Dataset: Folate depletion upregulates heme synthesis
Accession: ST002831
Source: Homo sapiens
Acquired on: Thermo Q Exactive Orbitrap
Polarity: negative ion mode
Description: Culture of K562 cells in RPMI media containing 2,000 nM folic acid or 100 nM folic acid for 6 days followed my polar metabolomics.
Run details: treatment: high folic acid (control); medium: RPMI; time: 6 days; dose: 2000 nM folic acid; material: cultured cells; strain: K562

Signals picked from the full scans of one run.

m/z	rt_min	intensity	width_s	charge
225.040	5.27	3.4e5	31	-
247.064	5.27	1.2e5	18	-
160.061	5.30	6.8e5	30	-
415.052	5.30	6.7e5	71	1
230.030	5.30	4.8e5	25	-
245.078	5.30	3.2e5	17	1
197.045	5.30	2.7e5	28	-
247.045	5.30	2.1e5	28	-
165.019	5.30	1.9e5	63	-
153.067	5.30	1.7e5	15	-
145.014	5.30	1.7e5	35	-
176.020	5.30	1.4e5	24	-
220.179	5.30	1.2e5	24	-
420.078	5.30	9.3e4	24	-
100.985	5.34	2.8e5	111	-
171.041	5.34	2.7e5	19	-
200.009	5.34	1.8e5	9	-
152.035	5.34	1.3e5	58	-
478.084	5.36	2.8e5	14	1
449.105	5.36	8.9e4	15	-
109.041	5.37	5.1e5	15	-
127.051	5.37	5.1e5	15	-
373.041	5.37	4.2e5	35	-
217.052	5.37	2.3e5	9	-
243.062	5.37	2.1e5	20	-
172.958	5.37	2.1e5	11	-
130.082	5.37	2.0e5	11	-
406.080	5.37	1.6e5	13	-
193.025	5.37	1.5e5	19	-
303.053	5.37	1.4e5	6	-
401.083	5.37	1.2e5	17	-
154.087	5.37	1.0e5	56	-
288.036	5.37	1.0e5	26	-
393.068	5.37	9.8e4	19	-
337.066	5.37	9.6e4	30	-
200.056	5.37	8.9e4	24	-
563.089	5.39	1.8e5	44	-
385.041	5.41	4.1e5	6	-
130.092	5.41	3.4e5	15	-
254.078	5.41	1.9e5	53	-
